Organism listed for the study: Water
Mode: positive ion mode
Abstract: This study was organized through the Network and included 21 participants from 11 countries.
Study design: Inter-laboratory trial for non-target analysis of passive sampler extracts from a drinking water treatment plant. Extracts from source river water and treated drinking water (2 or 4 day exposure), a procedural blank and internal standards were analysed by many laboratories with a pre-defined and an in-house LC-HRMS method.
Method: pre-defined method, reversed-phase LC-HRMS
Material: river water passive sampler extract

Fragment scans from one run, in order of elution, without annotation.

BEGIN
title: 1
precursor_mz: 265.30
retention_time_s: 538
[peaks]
* 105.0690=88
* 107.0845=62
* 119.0826=85
* 131.0819=68
* 143.0840=75
* 145.0977=66
* 145.1011=66
* 157.0968=71
* 157.1003=100
* 169.0994=78
END

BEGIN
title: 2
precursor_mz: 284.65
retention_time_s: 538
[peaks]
* 62.9978=100
* 98.9824=100
* 105.0676=97
* 119.0826=88
* 131.0835=93
* 145.0960=82
* 145.0994=88
* 155.0851=77
* 157.1021=85
* 169.0994=79
END

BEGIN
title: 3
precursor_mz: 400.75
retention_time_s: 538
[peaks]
* 373.1291=100
* 373.1942=70
* 375.1765=90
* 375.2146=69
* 381.1660=76
* 387.1779=92
* 389.1998=77
* 391.1964=73
* 391.2241=68
* 399.1860=77
END

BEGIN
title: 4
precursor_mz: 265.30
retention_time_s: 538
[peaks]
* 105.0676=85
* 107.0830=58
* 119.0841=100
* 131.0835=60
* 143.0840=65
* 145.0994=79
* 157.1003=69
* 159.1179=63
* 161.0949=57
* 171.1134=61
END

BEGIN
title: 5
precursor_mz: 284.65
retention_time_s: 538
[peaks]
* 62.9978=83
* 98.9810=80
* 98.9838=73
* 105.0690=91
* 119.0826=100
* 135.0802=66
* 145.0977=79
* 157.0968=65
* 173.0913=79
* 233.0720=71
END

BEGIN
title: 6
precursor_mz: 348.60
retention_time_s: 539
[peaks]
* 119.0810=62
* 119.0841=100
* 135.0786=78
* 145.0977=80
* 145.1011=62
* 159.1144=60
* 331.2078=77
* 331.2130=76
* 343.1526=65
* 345.1710=72
END

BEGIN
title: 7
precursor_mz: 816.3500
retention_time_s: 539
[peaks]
* 647.2673=53
* 661.1699=58
* 661.1808=75
* 661.1989=77
* 661.2061=74
* 669.2730=55
* 669.3057=56
* 683.3061=61
* 689.1827=100
* 689.1937=78
END

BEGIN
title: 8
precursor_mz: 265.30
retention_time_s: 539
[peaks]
* 105.0675=100
* 107.0830=61
* 119.0825=80
* 119.0856=78
* 133.0986=56
* 143.0823=70
* 145.0977=57
* 147.0778=58
* 157.0968=59
* 171.1152=56
END

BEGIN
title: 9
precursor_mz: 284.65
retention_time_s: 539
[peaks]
* 62.9989=78
* 98.9824=84
* 105.0675=91
* 119.0841=89
* 133.0970=75
* 133.1003=84
* 145.0977=82
* 157.0985=100
* 233.0676=78
* 233.0741=94
END

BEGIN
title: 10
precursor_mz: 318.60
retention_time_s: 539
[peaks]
* 105.0690=57
* 119.0841=100
* 131.0835=58
* 143.0840=57
* 145.0977=62
* 157.1021=65
* 223.1478=57
* 313.1778=58
* 313.1877=55
* 315.1983=57
END

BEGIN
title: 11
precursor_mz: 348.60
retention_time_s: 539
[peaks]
* 107.0830=63
* 119.0825=100
* 131.0851=66
* 145.0960=70
* 161.0949=73
* 199.1126=64
* 331.1899=76
* 331.2180=63
* 335.1873=75
* 343.1603=69
END

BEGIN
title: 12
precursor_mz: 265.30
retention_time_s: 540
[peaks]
* 105.0661=94
* 119.0825=100
* 131.0819=65
* 133.0986=75
* 143.0840=90
* 145.0977=67
* 145.1011=61
* 147.0778=66
* 157.0985=69
* 183.1151=61
END

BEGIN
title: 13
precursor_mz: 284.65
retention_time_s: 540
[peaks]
* 62.9989=69
* 98.9852=65
* 105.0690=72
* 119.0841=70
* 143.0857=76
* 157.0985=80
* 159.1161=74
* 213.1259=63
* 233.0676=81
* 233.0741=100
END

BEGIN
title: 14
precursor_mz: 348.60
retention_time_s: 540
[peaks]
* 107.0830=100
* 119.0825=95
* 135.0786=91
* 145.0994=86
* 157.0985=87
* 179.0330=96
* 201.1243=83
* 329.1747=81
* 335.1795=81
* 345.1683=96
END

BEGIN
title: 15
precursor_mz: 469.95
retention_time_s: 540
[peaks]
* 441.2151=73
* 443.1812=73
* 443.2196=72
* 445.1782=71
* 445.2286=73
* 447.1946=77
* 457.2098=98
* 459.2292=100
* 459.2382=79
* 467.2025=71
END

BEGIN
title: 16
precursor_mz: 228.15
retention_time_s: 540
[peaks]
* 91.0516=79
* 105.0690=100
* 119.0826=80
* 128.0571=62
* 128.0603=66
* 129.0678=65
* 131.0820=80
* 131.0852=67
* 143.0824=61
* 145.0994=63
END

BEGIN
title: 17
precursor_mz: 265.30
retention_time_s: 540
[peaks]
* 105.0690=87
* 119.0810=97
* 131.0836=71
* 133.0987=73
* 143.0840=100
* 145.0977=71
* 145.1011=76
* 147.0795=77
* 157.1004=81
* 161.0932=69
END

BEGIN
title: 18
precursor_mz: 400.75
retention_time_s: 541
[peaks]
* 207.0887=70
* 373.1590=97
* 373.1997=100
* 375.2038=77
* 385.1670=87
* 385.1945=89
* 387.1808=99
* 389.1860=99
* 391.2103=77
* 397.1972=77
END

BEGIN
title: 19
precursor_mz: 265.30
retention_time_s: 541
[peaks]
* 105.0676=100
* 119.0826=97
* 131.0820=86
* 133.0987=66
* 133.1019=78
* 143.0840=97
* 145.0977=77
* 145.1011=69
* 157.1004=88
* 171.1153=100
END

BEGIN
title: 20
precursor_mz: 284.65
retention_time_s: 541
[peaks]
* 62.9967=85
* 98.9824=100
* 105.0676=91
* 119.0841=81
* 135.0786=80
* 143.0840=72
* 145.0977=76
* 169.0994=81
* 173.0950=80
* 233.0699=87
END

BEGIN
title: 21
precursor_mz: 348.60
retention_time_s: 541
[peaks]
* 105.0690=98
* 107.0830=100
* 119.0826=80
* 133.1003=77
* 157.0986=82
* 159.1144=86
* 179.0312=79
* 331.1823=77
* 345.1606=81
* 345.1710=73
END

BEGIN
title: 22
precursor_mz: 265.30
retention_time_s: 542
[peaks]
* 105.0690=100
* 119.0810=62
* 119.0841=65
* 131.0835=65
* 143.0840=68
* 145.1011=56
* 157.1003=98
* 159.1143=52
* 171.1134=65
* 183.1152=57
END

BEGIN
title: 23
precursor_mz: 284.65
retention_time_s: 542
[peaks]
* 98.9810=74
* 98.9838=84
* 105.0661=68
* 119.0825=100
* 121.0993=63
* 133.0986=71
* 145.0994=86
* 157.1003=73
* 171.1152=79
* 233.0741=66
END

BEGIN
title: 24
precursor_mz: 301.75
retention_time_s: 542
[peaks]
* 105.0661=56
* 119.0810=65
* 119.0856=65
* 131.0835=65
* 133.1003=56
* 145.0977=65
* 157.0968=100
* 159.1143=60
* 171.1134=60
* 299.1555=56
END

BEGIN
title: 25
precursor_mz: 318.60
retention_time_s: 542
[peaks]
* 105.0661=54
* 105.0690=64
* 119.0825=68
* 133.1003=59
* 145.0977=54
* 157.1021=60
* 171.1170=66
* 210.0384=100
* 313.1803=88
* 315.1584=53
END

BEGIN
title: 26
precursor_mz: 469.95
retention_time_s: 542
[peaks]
* 441.2063=78
* 443.2107=87
* 443.2314=75
* 445.1960=100
* 447.1946=77
* 449.2334=90
* 457.2219=98
* 459.2051=80
* 459.2292=79
* 461.2078=76
END

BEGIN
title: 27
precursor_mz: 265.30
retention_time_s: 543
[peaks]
* 105.0690=70
* 119.0841=55
* 131.0851=46
* 133.1003=50
* 143.0840=50
* 145.0977=49
* 157.0968=60
* 157.1003=62
* 171.1134=57
* 223.0597=100
END

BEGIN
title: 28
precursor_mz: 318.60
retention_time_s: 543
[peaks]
* 91.0516=100
* 119.0825=59
* 143.0823=66
* 145.0994=56
* 157.0985=56
* 171.1152=50
* 185.1286=56
* 210.0323=88
* 210.0364=76
* 315.1634=49
END

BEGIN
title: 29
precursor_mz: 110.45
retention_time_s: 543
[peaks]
* 51.0212=13
* 55.0515=14
* 58.0643=100
* 59.0720=27
* 62.9276=29
* 65.0375=19
* 67.0533=15
* 77.0372=31
* 79.0525=14
* 91.0529=27
END

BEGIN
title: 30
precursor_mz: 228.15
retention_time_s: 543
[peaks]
* 91.0515=68
* 91.0542=62
* 105.0689=100
* 107.0844=53
* 119.0825=83
* 129.0661=58
* 131.0835=66
* 143.0823=63
* 145.0993=55
* 157.1002=52
END

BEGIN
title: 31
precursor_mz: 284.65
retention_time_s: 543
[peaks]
* 62.9967=100
* 62.9989=61
* 98.9809=84
* 107.0844=65
* 119.0871=61
* 145.0993=58
* 155.0815=56
* 159.1143=62
* 169.0993=55
* 173.0967=58
END

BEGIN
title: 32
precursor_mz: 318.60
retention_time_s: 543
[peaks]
* 91.0529=100
* 105.0689=67
* 131.0818=65
* 143.0823=62
* 145.0959=62
* 210.0343=84
* 210.0404=87
* 211.1139=65
* 313.1826=71
* 315.1558=55
END

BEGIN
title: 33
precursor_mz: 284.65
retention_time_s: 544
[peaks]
* 62.9978=94
* 98.9823=100
* 98.9851=76
* 105.0689=79
* 119.0825=71
* 119.0855=63
* 124.9953=54
* 133.0986=58
* 145.0993=76
* 157.0985=57
END

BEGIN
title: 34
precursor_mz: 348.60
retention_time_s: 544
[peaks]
* 269.0424=12
* 297.0346=15
* 297.0395=22
* 303.0504=79
* 328.0549=62
* 329.0600=20
* 331.0441=36
* 345.0612=100
* 346.0685=87
* 347.0694=12
END

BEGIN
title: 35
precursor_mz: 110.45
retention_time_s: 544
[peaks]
* 51.0222=16
* 55.0515=16
* 58.0643=100
* 59.0721=29
* 62.9277=37
* 65.0352=16
* 65.0375=17
* 77.0360=30
* 91.0516=23
* 91.0542=20
END

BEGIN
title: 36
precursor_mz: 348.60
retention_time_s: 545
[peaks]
* 297.0372=21
* 303.0506=83
* 328.0550=69
* 328.0601=67
* 329.0601=19
* 331.0443=35
* 331.0494=34
* 345.0614=100
* 346.0634=81
* 346.0713=83
END

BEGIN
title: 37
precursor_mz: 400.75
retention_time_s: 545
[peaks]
* 373.1697=100
* 373.1887=90
* 373.1995=90
* 375.1628=70
* 375.1819=75
* 375.2064=72
* 387.1613=67
* 387.1779=70
* 389.1886=67
* 395.1824=71
END

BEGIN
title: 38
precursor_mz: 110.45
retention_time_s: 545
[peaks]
* 55.0515=12
* 55.0536=17
* 58.0643=100
* 59.0721=24
* 62.9277=30
* 65.0375=15
* 67.0533=12
* 77.0373=28
* 79.0525=14
* 91.0529=23
END

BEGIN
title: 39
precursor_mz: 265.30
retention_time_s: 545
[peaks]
* 105.0690=69
* 119.0825=60
* 119.0856=57
* 131.0835=56
* 133.0970=53
* 145.0994=55
* 157.0968=67
* 159.1143=52
* 171.1134=52
* 223.0576=100
END

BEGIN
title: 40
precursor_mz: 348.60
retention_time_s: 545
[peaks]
* 297.0372=19
* 303.0506=71
* 328.0550=71
* 329.0601=18
* 329.0652=19
* 331.0417=36
* 331.0468=35
* 345.0614=100
* 346.0687=83
* 347.0722=11
END

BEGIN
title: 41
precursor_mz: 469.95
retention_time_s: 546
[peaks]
* 207.0907=100
* 437.2052=45
* 439.2035=47
* 443.2137=47
* 445.1812=34
* 445.1960=33
* 455.2039=44
* 459.2142=33
* 459.2322=34
* 465.2050=42
END

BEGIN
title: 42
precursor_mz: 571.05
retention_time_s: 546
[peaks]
* 513.2341=92
* 513.2754=81
* 515.2460=69
* 517.2267=80
* 527.2421=73
* 527.2647=100
* 539.2524=91
* 553.2554=80
* 567.2507=71
* 569.2719=82
END

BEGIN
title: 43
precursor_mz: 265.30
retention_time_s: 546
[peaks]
* 105.0675=92
* 119.0810=64
* 119.0840=74
* 131.0835=73
* 143.0840=67
* 145.0993=80
* 157.1003=100
* 159.1125=67
* 171.1170=69
* 213.1238=73
END

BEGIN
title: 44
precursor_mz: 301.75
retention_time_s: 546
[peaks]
* 105.0690=41
* 107.0815=46
* 119.0840=44
* 123.0785=40
* 145.0977=54
* 157.0968=43
* 161.0948=53
* 169.0975=40
* 299.1093=100
* 299.1263=45
END

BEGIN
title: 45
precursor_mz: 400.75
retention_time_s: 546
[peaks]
* 373.1913=78
* 373.2049=93
* 375.1818=75
* 375.2036=71
* 385.1778=63
* 387.1585=70
* 387.1806=100
* 389.1775=79
* 389.1941=78
* 389.1996=84
END

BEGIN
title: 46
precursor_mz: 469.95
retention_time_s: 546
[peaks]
* 207.0907=100
* 437.1846=24
* 443.2195=34
* 445.1841=28
* 455.1919=22
* 457.1978=23
* 457.2248=24
* 459.2171=26
* 465.1989=26
* 467.2085=23
END

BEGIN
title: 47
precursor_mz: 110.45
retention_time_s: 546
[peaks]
* 55.0526=16
* 58.0633=100
* 59.0720=33
* 62.9276=31
* 65.0375=24
* 67.0533=15
* 77.0360=29
* 79.0537=17
* 91.0515=21
* 105.0675=13
END

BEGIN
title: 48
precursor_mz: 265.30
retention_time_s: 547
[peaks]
* 105.0675=100
* 107.0844=82
* 119.0840=85
* 131.0835=71
* 133.0970=72
* 143.0857=81
* 145.0993=79
* 157.0985=98
* 159.1143=75
* 169.1012=90
END

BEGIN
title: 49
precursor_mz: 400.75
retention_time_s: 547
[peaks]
* 207.0866=81
* 373.1588=94
* 373.1886=94
* 373.1995=88
* 375.2090=85
* 387.1695=82
* 387.1806=100
* 389.1803=81
* 389.1886=93
* 389.1969=84
END

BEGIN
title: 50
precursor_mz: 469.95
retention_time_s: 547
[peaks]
* 207.0907=100
* 437.1992=27
* 441.2092=23
* 443.2195=41
* 445.1870=28
* 455.1979=23
* 455.2098=23
* 459.2021=27
* 461.2258=28
* 465.2019=35
END

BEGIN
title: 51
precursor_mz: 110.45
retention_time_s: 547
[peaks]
* 51.0222=15
* 55.0526=14
* 58.0644=100
* 59.0710=29
* 62.9277=27
* 65.0364=14
* 67.0522=15
* 77.0373=30
* 79.0525=14
* 91.0529=26
END

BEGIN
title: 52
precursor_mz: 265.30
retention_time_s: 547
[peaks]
* 105.0676=95
* 119.0810=98
* 129.0678=73
* 131.0820=93
* 133.0987=79
* 143.0824=93
* 145.0977=93
* 157.0986=100
* 171.1134=83
* 183.1152=69
END

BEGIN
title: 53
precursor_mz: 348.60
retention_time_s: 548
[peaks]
* 105.0690=84
* 240.2286=86
* 303.0507=90
* 328.0551=88
* 328.0602=79
* 337.2002=81
* 345.0563=88
* 345.0641=98
* 346.0636=100
* 346.0714=90
END

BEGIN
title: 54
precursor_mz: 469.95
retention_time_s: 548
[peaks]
* 207.0908=100
* 437.1965=21
* 443.2109=31
* 443.2286=34
* 445.2021=21
* 455.2071=21
* 457.2370=22
* 459.2053=22
* 461.2110=22
* 465.2142=25
END

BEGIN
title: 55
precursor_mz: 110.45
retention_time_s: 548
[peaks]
* 51.0222=16
* 55.0526=21
* 58.0633=100
* 59.0721=28
* 62.9277=38
* 65.0364=14
* 67.0534=15
* 77.0361=32
* 91.0516=22
* 91.0543=18
END

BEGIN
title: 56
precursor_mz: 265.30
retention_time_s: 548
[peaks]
* 105.0676=78
* 119.0826=84
* 131.0836=100
* 143.0824=74
* 145.0977=63
* 145.1011=55
* 157.0968=79
* 171.1153=72
* 171.1189=54
* 183.1171=53
END

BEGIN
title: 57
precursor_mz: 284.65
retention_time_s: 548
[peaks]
* 62.9978=77
* 98.9824=100
* 105.0676=92
* 107.0816=64
* 119.0826=89
* 145.0994=80
* 145.1028=73
* 157.0968=70
* 159.1162=74
* 195.1157=74
END

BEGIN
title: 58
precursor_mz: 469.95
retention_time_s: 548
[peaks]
* 207.0908=100
* 443.2020=55
* 443.2256=56
* 443.2375=49
* 445.2169=57
* 447.2274=49
* 457.2100=48
* 459.1963=47
* 459.2474=46
* 465.2052=49
END

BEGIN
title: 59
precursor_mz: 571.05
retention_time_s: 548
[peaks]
* 513.2533=14
* 515.2462=100
* 516.2440=35
* 517.2173=12
* 517.2333=17
* 517.2492=15
* 525.2489=13
* 527.2745=13
* 529.2427=13
* 539.2592=13
END

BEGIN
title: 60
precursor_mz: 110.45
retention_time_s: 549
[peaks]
* 51.0222=17
* 55.0526=18
* 58.0644=100
* 59.0721=28
* 62.9266=30
* 65.0364=20
* 67.0522=14
* 77.0361=32
* 77.0385=31
* 91.0530=30
END

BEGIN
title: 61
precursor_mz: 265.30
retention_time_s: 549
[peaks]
* 69.0311=73
* 69.0335=70
* 105.0662=100
* 105.0691=98
* 119.0826=86
* 131.0836=94
* 143.0841=78
* 145.0995=96
* 157.1004=81
* 159.1109=80
END

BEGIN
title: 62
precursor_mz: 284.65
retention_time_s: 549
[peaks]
* 98.9810=62
* 105.0662=70
* 107.0845=56
* 119.0841=66
* 131.0836=63
* 145.0995=100
* 157.0986=55
* 159.1180=56
* 171.1153=64
* 277.0500=58
END

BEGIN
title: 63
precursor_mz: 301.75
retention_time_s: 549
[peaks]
* 105.0691=45
* 119.0811=45
* 119.0841=48
* 119.0872=51
* 133.0971=43
* 157.0986=46
* 183.1191=43
* 197.1328=44
* 299.1096=100
* 299.1169=58
END

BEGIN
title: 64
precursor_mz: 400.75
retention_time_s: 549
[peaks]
* 373.1754=79
* 373.1944=62
* 373.2052=77
* 375.2175=56
* 381.2484=100
* 385.1671=54
* 387.1781=60
* 388.1759=54
* 389.1944=75
* 397.2057=62
END

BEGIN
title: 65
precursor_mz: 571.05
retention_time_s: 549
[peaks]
* 497.2276=8
* 497.2338=8
* 515.2431=100
* 515.2718=7
* 516.2314=12
* 516.2474=42
* 517.2334=7
* 517.2462=8
* 517.2557=7
* 557.2286=4
END

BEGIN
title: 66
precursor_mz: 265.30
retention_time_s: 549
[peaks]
* 105.0676=100
* 107.0831=86
* 119.0826=98
* 119.0857=92
* 131.0836=86
* 143.0858=82
* 145.1012=91
* 157.0969=84
* 171.1135=91
* 173.0932=84
END

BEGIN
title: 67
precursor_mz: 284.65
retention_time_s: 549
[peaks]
* 105.0676=88
* 105.0705=67
* 107.0831=79
* 119.0826=100
* 119.0872=76
* 131.0836=74
* 145.0995=76
* 157.0969=88
* 277.0454=70
* 277.0524=63
END

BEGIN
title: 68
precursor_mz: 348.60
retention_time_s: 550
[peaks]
* 126.0507=56
* 240.2330=100
* 241.2349=13
* 262.2134=62
* 307.2736=99
* 308.2735=15
* 308.2784=13
* 331.1876=12
* 337.1900=12
* 337.1978=14
END

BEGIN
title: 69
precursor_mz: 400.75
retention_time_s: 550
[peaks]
* 107.0831=31
* 373.1618=45
* 373.1998=46
* 375.1957=40
* 381.2484=100
* 383.1860=33
* 387.1671=40
* 387.1864=35
* 389.1917=42
* 395.1827=34
END

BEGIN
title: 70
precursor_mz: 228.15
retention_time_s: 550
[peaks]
* 57.0675=100
* 57.0706=82
* 91.0516=72
* 105.0676=97
* 107.0831=64
* 119.0826=79
* 128.0588=69
* 131.0820=76
* 143.0824=72
* 145.0995=77
END

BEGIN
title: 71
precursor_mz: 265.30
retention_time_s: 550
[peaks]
* 105.0676=98
* 107.0860=78
* 119.0811=89
* 119.0842=93
* 133.0988=79
* 143.0841=100
* 145.0978=89
* 145.1029=73
* 157.0987=99
* 183.1134=76
END

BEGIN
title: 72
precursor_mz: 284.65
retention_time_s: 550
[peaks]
* 105.0676=62
* 107.0831=60
* 107.0860=76
* 119.0826=73
* 119.0857=100
* 121.0979=77
* 135.0771=66
* 143.0824=66
* 145.0978=69
* 157.0987=75
END

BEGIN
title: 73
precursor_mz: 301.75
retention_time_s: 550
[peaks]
* 91.0516=96
* 105.0662=65
* 119.0857=80
* 131.0836=65
* 133.0971=72
* 145.1012=71
* 157.0987=100
* 171.1172=72
* 297.1826=68
* 299.1679=71
END

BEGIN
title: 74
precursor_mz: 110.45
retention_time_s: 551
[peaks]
* 51.0212=14
* 55.0526=16
* 58.0633=100
* 59.0710=27
* 62.9277=34
* 65.0353=17
* 65.0376=16
* 77.0373=32
* 79.0538=18
* 91.0530=22
END

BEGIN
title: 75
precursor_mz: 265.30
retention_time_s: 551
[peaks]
* 105.0676=82
* 119.0826=90
* 131.0852=74
* 143.0841=86
* 145.0978=94
* 145.1012=73
* 157.0987=100
* 169.0977=70
* 171.1117=73
* 183.1134=72
END

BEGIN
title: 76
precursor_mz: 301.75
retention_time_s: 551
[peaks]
* 105.0676=100
* 107.0831=85
* 143.0824=71
* 143.0858=75
* 157.0969=68
* 157.1004=95
* 173.0914=68
* 183.1172=74
* 276.1372=69
* 299.1995=73
END

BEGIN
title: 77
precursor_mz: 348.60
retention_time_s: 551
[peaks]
* 126.0508=48
* 126.0539=36
* 240.2309=100
* 241.2328=16
* 262.2134=69
* 307.2687=88
* 308.2711=14
* 308.2785=14
* 337.1927=13
* 337.1978=16
END

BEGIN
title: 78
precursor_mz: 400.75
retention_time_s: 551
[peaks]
* 373.1727=37
* 373.1917=51
* 375.2039=42
* 377.1943=34
* 381.2457=100
* 385.1864=36
* 387.1754=44
* 387.2031=49
* 389.1973=50
* 398.3425=35
END

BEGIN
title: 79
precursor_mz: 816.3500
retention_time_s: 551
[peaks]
* 645.3048=49
* 649.3122=45
* 659.2875=48
* 669.2880=46
* 669.2989=100
* 669.3134=82
* 669.3352=49
* 671.3088=59
* 671.3196=46
* 739.3557=45
END

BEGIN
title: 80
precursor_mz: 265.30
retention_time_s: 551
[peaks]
* 105.0676=76
* 105.0705=72
* 119.0826=100
* 133.0988=62
* 143.0824=81
* 145.1012=75
* 155.0835=66
* 157.0987=79
* 171.1135=78
* 211.0755=88
END

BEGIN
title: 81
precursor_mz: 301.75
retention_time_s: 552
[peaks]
* 119.0811=92
* 119.0842=93
* 145.0995=87
* 157.0987=90
* 161.0915=91
* 163.1075=79
* 171.1135=79
* 171.1172=100
* 276.1349=86
* 299.1631=87
END

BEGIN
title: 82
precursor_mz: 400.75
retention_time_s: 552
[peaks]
* 373.1890=58
* 373.1971=58
* 375.1877=55
* 381.2430=100
* 381.2512=76
* 387.1754=55
* 389.1862=54
* 398.3369=77
* 398.3453=76
* 399.2031=51
END

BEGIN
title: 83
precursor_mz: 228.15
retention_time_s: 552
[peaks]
* 55.0526=58
* 91.0530=86
* 95.0844=66
* 105.0662=100
* 119.0842=93
* 128.0588=59
* 129.0679=69
* 131.0820=58
* 145.0995=61
* 157.1004=59
END

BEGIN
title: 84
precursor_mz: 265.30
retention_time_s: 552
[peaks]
* 105.0691=100
* 119.0826=96
* 119.0857=87
* 131.0836=83
* 143.0824=92
* 145.0978=78
* 157.0987=82
* 157.1022=85
* 169.0959=74
* 173.1320=77
END

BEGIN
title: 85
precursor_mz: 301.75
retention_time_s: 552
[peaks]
* 105.0676=80
* 107.0831=68
* 119.0842=100
* 145.0995=78
* 157.0987=74
* 161.0932=72
* 183.1153=88
* 207.1151=70
* 297.1826=69
* 299.1631=79
END

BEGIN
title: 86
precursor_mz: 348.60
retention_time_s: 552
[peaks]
* 107.0831=37
* 121.0979=39
* 126.0508=44
* 240.2309=100
* 262.2112=45
* 262.2180=37
* 307.2663=58
* 307.2712=84
* 307.2762=66
* 307.2835=40
END

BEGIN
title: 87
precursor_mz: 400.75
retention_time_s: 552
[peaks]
* 373.1565=50
* 373.1754=61
* 373.1999=53
* 375.2121=48
* 381.2539=50
* 383.1778=53
* 387.1727=55
* 387.2114=48
* 389.1807=46
* 398.3425=100
END

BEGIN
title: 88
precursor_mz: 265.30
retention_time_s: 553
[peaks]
* 105.0676=86
* 107.0831=69
* 119.0811=86
* 119.0841=100
* 129.0679=84
* 131.0836=88
* 143.0824=78
* 145.0995=84
* 157.1004=83
* 159.1162=68
END

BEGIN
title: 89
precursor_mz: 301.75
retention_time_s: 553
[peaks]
* 105.0705=71
* 109.0986=79
* 119.0811=100
* 131.0836=79
* 133.0987=93
* 145.1012=69
* 157.0986=98
* 159.0755=70
* 213.1301=70
* 276.1372=72
END

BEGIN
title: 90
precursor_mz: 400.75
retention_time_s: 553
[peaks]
* 373.2025=56
* 375.1930=53
* 385.1725=47
* 387.1505=44
* 387.1837=60
* 387.2002=46
* 389.1917=53
* 391.2076=45
* 398.3396=100
* 399.2114=47
END

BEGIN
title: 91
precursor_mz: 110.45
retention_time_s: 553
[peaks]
* 55.0526=15
* 58.0644=100
* 59.0710=33
* 62.9277=28
* 65.0375=19
* 67.0522=12
* 77.0373=24
* 79.0513=12
* 79.0538=12
* 91.0516=16
END

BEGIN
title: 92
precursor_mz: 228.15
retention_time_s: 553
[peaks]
* 55.0526=54
* 91.0530=88
* 105.0676=100
* 107.0816=59
* 119.0811=77
* 119.0841=83
* 128.0603=57
* 129.0679=58
* 131.0836=66
* 143.0841=65
END

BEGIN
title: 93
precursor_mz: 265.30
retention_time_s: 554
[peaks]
* 105.0676=100
* 119.0841=81
* 129.0679=70
* 143.0824=61
* 145.0995=80
* 155.0852=64
* 157.1004=79
* 159.1144=61
* 169.0995=71
* 171.1171=66
END

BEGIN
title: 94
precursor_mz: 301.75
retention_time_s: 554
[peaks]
* 107.0816=96
* 119.0811=63
* 119.0841=100
* 133.0987=84
* 143.0841=70
* 145.0961=61
* 157.1004=59
* 159.1127=61
* 183.1172=73
* 195.1158=60
END

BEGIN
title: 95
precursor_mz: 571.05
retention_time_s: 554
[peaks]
* 497.2338=8
* 498.2298=3
* 498.2392=2
* 513.2535=2
* 515.2463=100
* 516.2505=28
* 516.2569=19
* 517.2398=4
* 517.2494=5
* 517.2590=4
END

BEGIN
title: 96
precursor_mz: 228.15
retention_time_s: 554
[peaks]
* 91.0529=100
* 93.0679=60
* 105.0676=100
* 119.0825=76
* 119.0856=73
* 128.0587=59
* 129.0678=69
* 131.0835=57
* 143.0823=63
* 157.1003=57
END

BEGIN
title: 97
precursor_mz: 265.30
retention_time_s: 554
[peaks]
* 105.0676=89
* 119.0825=84
* 131.0819=68
* 133.0970=85
* 143.0806=74
* 143.0840=71
* 145.1011=74
* 155.0834=70
* 157.0985=100
* 159.1143=75
END

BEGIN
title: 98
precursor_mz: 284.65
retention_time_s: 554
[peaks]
* 105.0690=86
* 107.0830=78
* 119.0810=76
* 133.0986=78
* 135.0802=67
* 143.0840=100
* 145.0960=80
* 145.0994=69
* 157.0968=96
* 183.1133=71
END

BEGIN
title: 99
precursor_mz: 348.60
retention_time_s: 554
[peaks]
* 119.0825=41
* 157.1021=41
* 329.1645=42
* 329.1722=40
* 337.1847=43
* 337.1924=100
* 337.2001=52
* 337.2053=42
* 345.1631=43
* 345.1709=39
END

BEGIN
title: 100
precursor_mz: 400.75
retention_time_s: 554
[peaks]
* 373.1941=82
* 375.1737=65
* 383.1885=72
* 387.1392=83
* 387.1613=74
* 387.1834=77
* 389.2025=68
* 391.2157=62
* 398.3394=100
* 399.1747=66
END
